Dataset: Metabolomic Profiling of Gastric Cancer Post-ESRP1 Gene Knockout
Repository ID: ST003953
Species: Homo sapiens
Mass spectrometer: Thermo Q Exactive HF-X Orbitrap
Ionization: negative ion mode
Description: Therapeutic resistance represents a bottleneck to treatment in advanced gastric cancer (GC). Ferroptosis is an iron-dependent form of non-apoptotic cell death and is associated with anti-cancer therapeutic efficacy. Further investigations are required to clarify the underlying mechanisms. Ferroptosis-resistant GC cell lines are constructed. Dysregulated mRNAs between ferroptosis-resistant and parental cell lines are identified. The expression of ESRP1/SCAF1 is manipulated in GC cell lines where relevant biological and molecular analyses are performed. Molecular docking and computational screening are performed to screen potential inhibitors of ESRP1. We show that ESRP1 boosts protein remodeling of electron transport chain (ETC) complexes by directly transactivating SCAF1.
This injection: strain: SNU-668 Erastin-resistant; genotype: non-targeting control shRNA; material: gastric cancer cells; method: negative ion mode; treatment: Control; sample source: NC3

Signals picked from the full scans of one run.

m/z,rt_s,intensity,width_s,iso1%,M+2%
158.9820,410,6.8e5,21,-,-
187.9775,410,4.2e5,27,-,-
99.0189,410,3.4e5,34,-,-
115.9152,412,4.5e5,6,-,-
179.9457,412,3.9e5,27,-,-
191.8544,412,3.1e5,14,-,-
132.8992,412,2.4e6,7,-,-
158.9369,412,1.2e6,47,-,-
115.8961,412,1.2e6,56,-,-
213.8887,412,3.8e5,21,-,-
161.8491,412,3.2e5,10,-,-
135.9015,412,2.9e5,6,-,-
115.9418,413,1.0e6,8,-,-
341.1786,413,4.2e5,20,-,-
441.6868,413,3.0e5,3,-,-
181.8367,413,3.3e6,32,-,-
128.9585,413,1.6e6,37,-,-
158.9829,413,6.4e5,2,-,-
170.9434,413,6.1e5,30,-,-
115.9245,413,5.1e5,13,-,-
180.9722,413,3.8e5,5,-,-
134.8996,413,3.7e5,2,-,-
199.8149,414,3.6e5,10,-,-
173.0811,414,3.4e5,34,-,-
133.9226,415,2.1e6,55,-,-
563.5950,415,3.0e5,7,-,-
373.7460,415,2.8e5,12,-,-
720.4973,415,4.8e5,4,-,-
136.8621,416,1.0e6,38,-,-
134.8963,416,9.2e5,9,-,-
734.5324,416,4.3e5,2,-,-
721.4993,416,4.1e5,2,-,-
164.8967,416,3.9e5,8,-,-
447.6783,416,3.3e5,6,-,-
158.9837,417,6.7e5,3,-,-
277.8743,417,3.0e5,14,-,-
492.5946,417,3.3e5,9,-,-
299.8136,417,3.0e5,18,-,-
146.9618,418,2.1e6,3,-,-
113.9879,418,3.8e5,16,-,-
244.9529,418,2.9e5,5,-,-
115.9432,418,1.2e6,37,-,-
146.9580,418,8.5e5,8,-,-
118.9232,418,8.1e5,15,-,-
80.9606,418,7.7e5,53,-,-
197.7585,418,5.7e5,9,-,-
497.7219,418,3.7e5,22,-,-
134.9267,418,3.2e5,20,-,-
516.6079,418,3.1e5,9,-,-
119.9410,418,2.9e5,13,-,-
263.8638,419,3.0e5,7,-,-
746.5118,419,8.9e5,4,52,-
349.8572,419,3.7e5,29,-,-
178.8144,420,2.8e5,16,-,-
218.9307,421,4.8e5,17,-,-
438.7551,421,3.8e5,23,-,-
532.5819,421,3.7e5,9,-,-
210.9493,421,3.5e5,14,-,-
489.6626,421,3.5e5,13,-,-
301.9114,421,3.3e5,17,-,-
635.5301,421,3.0e5,7,-,-
197.9626,421,2.9e5,13,-,-
171.8307,422,4.0e5,27,-,-
115.9145,423,5.0e5,11,-,-
288.8581,423,2.9e5,10,-,-
158.9666,423,6.6e5,12,-,-
471.6917,424,3.0e5,9,-,-
169.8332,424,8.7e5,15,-,-
167.8359,424,8.0e5,16,-,-
158.9822,424,6.9e5,13,-,-
740.5226,424,5.5e5,4,45,-
106.0400,424,4.0e5,2,-,-
125.8723,424,3.2e5,7,-,-
237.8609,425,1.7e6,30,-,-
171.8597,425,1.5e6,8,-,-
748.5274,425,8.6e5,4,58,-
145.9487,425,7.7e5,32,-,-
150.8887,425,5.4e5,13,-,-
714.5068,425,4.9e5,5,-,-
140.8715,425,3.7e5,29,-,-
132.8992,425,2.9e6,12,-,-
161.9127,425,2.7e6,35,-,-
117.9180,425,2.5e6,24,-,-
169.8626,425,2.0e6,17,-,-
258.9005,425,1.1e6,11,-,-
134.8963,425,1.1e6,8,-,-
248.9214,425,5.7e5,14,-,-
257.8185,425,4.8e5,14,-,-
398.6942,425,3.0e5,5,-,-
131.0340,425,3.0e5,12,-,-
722.5118,425,1.7e6,4,58,-
200.8582,425,1.7e6,12,-,-
158.9674,425,6.0e5,11,-,-
201.8583,425,3.7e5,12,-,-
255.8219,425,3.6e5,9,-,-
115.9149,425,3.6e5,4,-,-
329.8540,425,3.2e5,19,-,-
217.9006,426,4.3e5,30,-,-
98.9479,426,3.9e5,28,-,-
221.9023,426,3.8e5,19,-,-
213.8887,426,3.7e5,11,-,-
134.8996,426,3.6e5,7,-,-
103.9591,426,3.0e5,4,-,-
181.8990,426,4.3e5,37,-,-
543.6265,427,4.5e5,12,-,-
381.8053,427,3.4e5,17,-,-
244.9529,427,3.3e5,12,-,-
555.6803,427,3.1e5,14,-,-
262.8830,428,9.9e5,31,-,-
407.8155,428,4.2e5,10,-,-
440.7520,428,3.7e5,11,-,-
302.8350,428,3.1e5,22,-,-
159.8778,428,3.0e5,7,-,-
211.8303,428,2.8e5,8,-,-
131.9146,428,7.9e5,33,-,-
599.4988,428,5.8e5,3,-,-
247.8898,428,4.0e5,26,-,-
101.9231,428,3.7e5,35,-,-
130.0499,428,3.1e5,5,-,-
145.9227,429,9.1e5,27,-,-
572.4805,429,6.8e5,3,-,-
220.8981,429,5.8e5,17,-,-
115.9245,429,4.4e5,11,-,-
437.7663,429,3.6e5,15,-,-
180.9723,429,3.0e5,3,-,-
423.7897,429,5.3e5,31,-,-
142.9280,429,4.9e5,29,-,-
444.6729,429,3.5e5,7,-,-
231.9431,430,9.0e5,26,-,-
264.8800,430,6.6e5,31,-,-
363.8342,430,6.6e5,27,-,-
244.8764,430,2.9e5,10,-,-
563.5950,430,4.5e5,12,-,-
413.7333,430,4.4e5,12,-,-
106.0400,430,3.6e5,5,-,-
286.8612,430,3.6e5,33,-,-
158.9828,431,5.8e5,2,-,-
100.9140,431,3.1e5,21,-,-
116.9300,431,3.0e5,4,-,-
96.9210,431,3.9e6,77,-,-
320.8414,431,1.3e6,28,-,-
396.7708,431,8.9e5,30,-,-
347.8602,431,5.0e5,25,-,-
481.7479,431,4.4e5,8,-,-
386.7146,431,3.8e5,24,-,-
379.7806,431,3.3e5,13,-,-
496.7136,431,3.1e5,6,-,-
177.9048,432,3.2e6,32,-,-
353.7782,432,1.1e6,24,-,-
160.9146,432,7.4e5,21,-,-
378.7997,432,5.6e5,15,-,-
303.8513,432,4.9e5,16,-,-
586.6199,432,3.4e5,16,-,-
352.7617,432,3.3e5,9,-,-
572.6428,432,3.2e5,18,-,-
479.7508,432,3.0e5,8,-,-
301.9113,432,2.9e5,12,-,-
295.8196,432,2.8e6,30,-,-
297.8166,432,1.6e6,30,-,-
322.8384,432,1.3e6,29,-,-
429.7073,432,8.1e5,15,-,-
452.7320,432,5.7e5,9,-,-
512.6871,432,5.6e5,9,-,-
456.7262,432,5.6e5,19,-,-
324.8354,432,5.0e5,26,-,-
421.7925,432,4.8e5,14,-,-
187.9337,432,4.7e5,18,-,-
365.8310,432,4.6e5,32,-,-
414.7419,432,4.5e5,28,-,-
439.7633,432,3.5e5,19,-,-
398.6942,432,3.2e5,7,-,-
578.5601,432,2.9e5,7,-,-
369.7519,433,1.4e6,27,-,-
147.9621,433,1.1e6,38,-,-
487.6658,433,7.7e5,12,-,-
398.7677,433,5.3e5,12,-,-
472.7000,433,5.1e5,23,-,-
619.5565,433,5.0e5,12,-,-
289.9019,433,4.9e5,31,-,-
431.7043,433,4.9e5,8,-,-
588.6170,433,4.3e5,25,-,-
617.5594,433,3.9e5,18,-,-
299.8136,433,3.8e5,11,-,-
602.5936,433,3.7e5,12,-,-
288.8582,433,3.2e5,8,-,-
745.4997,433,2.9e5,6,-,-
338.8123,433,1.7e6,30,-,-
371.7490,433,1.0e6,26,-,-
454.7292,433,8.6e5,23,-,-
206.9210,433,8.4e5,29,-,-
326.7592,433,8.1e5,28,-,-
243.8990,433,6.9e5,7,-,-
272.7949,433,6.7e5,13,-,-
411.7363,433,5.6e5,14,-,-
519.6134,433,5.0e5,10,-,-
518.6050,433,5.0e5,7,-,-
621.5538,433,4.9e5,9,-,-
536.5763,433,4.4e5,10,-,-
590.6143,433,3.6e5,4,-,-
483.6717,433,3.6e5,11,-,-
